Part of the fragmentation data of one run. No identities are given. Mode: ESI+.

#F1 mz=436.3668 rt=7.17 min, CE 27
TALL [>33%] at m/z 81.069,95.085,109.101,110.104,121.100.
MEDIUM [8-33%] at m/z 82.073,83.049,93.069,94.073,96.088,105.069,107.085,108.088,111.107,119.085,120.088,122.104,123.116,124.119,127.111,128.114,133.101,134.104,135.116,136.119,137.132,138.135,147.116,148.119,149.131,150.135,159.116,161.131,162.135,174.135,176.150.

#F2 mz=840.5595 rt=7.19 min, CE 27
TALL [>33%] at m/z 657.494,781.484.
MEDIUM [8-33%] at m/z 86.096,184.072,656.488.
SHORT [<8%] at m/z 86.903,181.836,184.819,351.357,407.723,433.206,655.488,772.554,780.483,840.559.

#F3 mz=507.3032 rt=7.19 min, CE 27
TALL [>33%] at m/z 379.295,439.315.
SHORT [<8%] at m/z 81.069,90.976.

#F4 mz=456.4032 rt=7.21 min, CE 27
TALL [>33%] at m/z 200.200,283.262.
MEDIUM [8-33%] at m/z 228.231,255.230.
SHORT [<8%] at m/z 218.210.

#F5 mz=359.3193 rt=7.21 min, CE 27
TALL [>33%] at m/z 81.070,95.085,109.101,110.104.
MEDIUM [8-33%] at m/z 82.073,83.049,96.088,105.069,107.085,108.088,111.107,119.085,120.088,121.101,122.104,123.116,124.120,127.111,128.114,133.101,134.104,135.116,136.120,137.132,138.135,148.120,149.132,150.135,160.119,162.135,163.148,176.151,190.167,216.182,341.309,359.319.

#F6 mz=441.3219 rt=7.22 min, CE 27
TALL [>33%] at m/z 381.301,441.323.
MEDIUM [8-33%] at m/z 81.069,89.059,90.976,95.085,109.100,119.084,133.920,135.116,148.833,148.843,148.853,148.862,150.111,164.935,327.224,379.291,380.298,413.131.

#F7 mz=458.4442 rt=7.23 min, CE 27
TALL [>33%] at m/z 458.445.
MEDIUM [8-33%] at m/z 200.200,201.203,284.265,285.268.
SHORT [<8%] at m/z 88.075,102.091,202.206,219.213,228.231,229.234,230.237,255.230,256.233,257.236,283.261,402.226.

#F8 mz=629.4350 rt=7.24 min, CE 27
TALL [>33%] at m/z 247.129,263.124,629.434.
MEDIUM [8-33%] at m/z 175.108,195.098,221.113,317.206,333.202,335.218.
SHORT [<8%] at m/z 89.059,93.069,95.085,133.085,134.088,135.116,151.111,173.176,177.111,191.103,205.119,219.134,259.202,261.144,261.219,275.197,277.214,295.224,296.228,318.214,335.255,351.213,444.360,461.322.

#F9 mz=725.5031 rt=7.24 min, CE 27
TALL [>33%] at m/z 725.502.
MEDIUM [8-33%] at m/z 129.065,147.076,429.269,445.264,707.492.
SHORT [<8%] at m/z 102.952,130.049,215.908,269.930,277.214,300.029,351.912,383.671,427.254,429.331,578.450,579.433,708.478.

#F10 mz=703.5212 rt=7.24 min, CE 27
TALL [>33%] at m/z 129.065,130.049,147.075.
MEDIUM [8-33%] at m/z 81.069,83.060,84.044,89.059,101.070,121.100,133.085,184.072,259.203,261.220,703.514.
SHORT [<8%] at m/z 95.085,102.054,106.881,109.100,127.165,131.069,131.085,135.116,145.100,148.059,149.131,177.111,243.209,263.196,277.214,279.229,327.229,368.805,407.287,528.605,666.738.

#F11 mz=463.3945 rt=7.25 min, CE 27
TALL [>33%] at m/z 359.026,360.026.
MEDIUM [8-33%] at m/z 91.057,149.044,167.054,342.016,430.087.
SHORT [<8%] at m/z 168.054,223.062,224.062,225.041,325.984,341.015,343.994,359.052,361.022.

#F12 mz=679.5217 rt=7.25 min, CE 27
TALL [>33%] at m/z 129.065,130.049,147.075.
MEDIUM [8-33%] at m/z 84.044,237.220,254.246,279.230,366.262,383.288.
SHORT [<8%] at m/z 81.069,83.060,95.085,101.070,102.054,107.860,109.100,121.100,123.116,148.059,148.831,148.841,148.852,148.861,148.873,164.919,172.049,184.071,219.208,365.278,381.273,388.898,401.084,402.950,418.153,432.450,626.156.

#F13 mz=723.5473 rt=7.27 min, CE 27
TALL [>33%] at m/z 129.065,130.049,147.076,259.204,277.214.
MEDIUM [8-33%] at m/z 84.044,101.071,102.054,109.101,121.101,135.116,149.132,241.194,276.231,294.242,294.877,378.263,388.246,405.274,406.257,423.284.
SHORT [<8%] at m/z 81.070,83.060,93.069,95.085,107.085,133.101,147.116,161.132,295.163,328.221,360.253,387.264,406.810,558.528,576.443.

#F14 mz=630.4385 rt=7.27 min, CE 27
TALL [>33%] at m/z 247.129,248.133,263.124,630.437.
MEDIUM [8-33%] at m/z 78.985,151.104,174.100,220.749,263.024,264.127,279.230,299.999,317.207,318.210,334.206,335.215,336.221,393.045,407.115,407.146,407.177,460.748,485.204,524.017,610.813,616.215.

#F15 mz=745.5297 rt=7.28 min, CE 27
TALL [>33%] at m/z 745.529.
MEDIUM [8-33%] at m/z 184.072.
SHORT [<8%] at m/z 94.908,169.182,216.944,328.831,463.274,532.120,604.537,689.734,728.503.

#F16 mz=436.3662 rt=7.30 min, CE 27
TALL [>33%] at m/z 81.069,95.085,109.101,110.104.
MEDIUM [8-33%] at m/z 82.073,83.049,93.069,94.073,96.088,105.069,107.085,108.088,111.108,119.085,120.088,121.101,122.104,123.116,124.119,127.111,128.114,133.100,134.104,135.116,136.119,137.132,147.116,148.119,149.132,150.135,160.120,161.132,162.135,164.151,174.135,176.151.

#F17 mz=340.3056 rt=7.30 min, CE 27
TALL [>33%] at m/z 340.306.
MEDIUM [8-33%] at m/z 81.070,83.085,93.069,95.085,96.088,107.085,109.101,110.104,119.085,121.101,122.104,123.116,133.100,135.116,136.119,147.116,148.119,149.131,150.134,159.116,160.119,161.131,162.135,164.150,174.134,176.150,188.150,202.166,216.181,270.228,284.243.
SHORT [<8%] at m/z 105.069,120.088,134.103,230.197.

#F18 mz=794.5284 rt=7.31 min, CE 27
TALL [>33%] at m/z 184.072.
SHORT [<8%] at m/z 86.096,794.527.

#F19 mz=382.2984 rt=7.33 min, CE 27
TALL [>33%] at m/z 382.298.
MEDIUM [8-33%] at m/z 116.070,126.090.
SHORT [<8%] at m/z 83.085,84.098,95.085,144.101,145.950,173.873,290.234.

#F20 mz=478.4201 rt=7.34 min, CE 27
TALL [>33%] at m/z 200.200,478.420.
MEDIUM [8-33%] at m/z 228.231.
SHORT [<8%] at m/z 337.272.

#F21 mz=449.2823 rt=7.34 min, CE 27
TALL [>33%] at m/z 90.976,381.295.
SHORT [<8%] at m/z 329.240,403.277.

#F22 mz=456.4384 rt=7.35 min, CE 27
TALL [>33%] at m/z 200.200,283.261,456.438.
SHORT [<8%] at m/z 88.075,218.210,228.231,255.230.

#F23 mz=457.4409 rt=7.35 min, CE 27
TALL [>33%] at m/z 457.441.
MEDIUM [8-33%] at m/z 200.200,201.203,283.261,284.265.
SHORT [<8%] at m/z 85.028,88.075,102.091,218.210,219.214,228.231,229.234,255.230,256.234.

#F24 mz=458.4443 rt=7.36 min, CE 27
TALL [>33%] at m/z 458.444.
MEDIUM [8-33%] at m/z 200.200,201.203,202.206,284.264,285.268.
SHORT [<8%] at m/z 85.028,88.075,102.091,218.210,219.214,228.230,229.234,230.237,255.230,256.233,257.236,283.261,402.224.

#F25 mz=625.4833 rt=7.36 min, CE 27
TALL [>33%] at m/z 81.070,95.085,109.101,123.116,131.085,149.131,279.230,280.233.
MEDIUM [8-33%] at m/z 83.085,93.069,96.088,107.085,121.100,125.095,130.855,133.100,135.116,137.132,138.135,139.111,147.116,150.902,151.111,151.147,161.132,173.131,177.126,189.110,195.137,277.215,278.218,294.902,362.913,398.667,405.445,405.683.

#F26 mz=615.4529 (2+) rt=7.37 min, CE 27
TALL [>33%] at m/z 615.454.
MEDIUM [8-33%] at m/z 89.059,133.085,597.445.
SHORT [<8%] at m/z 85.101,85.798,87.043,92.975,99.999,101.064,116.341,121.571,122.066,124.079,134.088,164.104,172.430,173.495,173.505,177.111,199.124,221.137,317.207,319.222,335.217,337.230,381.418,381.528,406.583,415.251,416.254,448.987,450.085,631.027,1039.827,1211.999.

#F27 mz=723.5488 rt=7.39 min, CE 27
TALL [>33%] at m/z 129.065,130.049,147.076,277.214.
MEDIUM [8-33%] at m/z 81.069,82.993,84.044,95.085,101.070,102.054,107.085,135.116,149.132,161.131,221.837,241.194,259.203,276.230,294.241,299.306,342.206,360.253,388.246,405.271,406.255,406.832,423.283,443.250,545.761.
SHORT [<8%] at m/z 83.060,109.070,123.034,147.116.

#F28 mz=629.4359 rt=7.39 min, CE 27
TALL [>33%] at m/z 247.129,263.124,629.432.
MEDIUM [8-33%] at m/z 89.059,133.085,175.108,195.098,221.113,277.214,317.207,333.202,335.217.
SHORT [<8%] at m/z 87.992,95.085,126.025,191.104,217.992,259.202,275.196,295.225,405.361,405.399,424.470,461.323.

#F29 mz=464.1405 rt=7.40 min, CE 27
TALL [>33%] at m/z 361.023.
MEDIUM [8-33%] at m/z 91.057,167.054,343.013,359.026,360.026,431.084.
SHORT [<8%] at m/z 149.044,151.041,169.051,225.041,341.015,342.016,344.992.

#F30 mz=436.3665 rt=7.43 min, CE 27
TALL [>33%] at m/z 81.069,95.085,107.085,109.101,110.104.
MEDIUM [8-33%] at m/z 82.073,83.049,89.059,93.069,96.088,105.069,108.088,119.084,120.088,121.100,122.104,123.107,123.116,127.111,128.114,133.100,134.104,135.116,136.119,147.116,148.119,149.022,149.131,150.135,159.116,161.131,162.135,164.150,174.135,188.150,201.051.

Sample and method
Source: Helicoverpa armigera
MS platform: Thermo Fusion Tribrid Orbitrap
Material: whole larvae
Time: mid response (12-24 h)
Treatment: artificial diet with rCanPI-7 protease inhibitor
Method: positive mode
Medium: artificial diet
Sample: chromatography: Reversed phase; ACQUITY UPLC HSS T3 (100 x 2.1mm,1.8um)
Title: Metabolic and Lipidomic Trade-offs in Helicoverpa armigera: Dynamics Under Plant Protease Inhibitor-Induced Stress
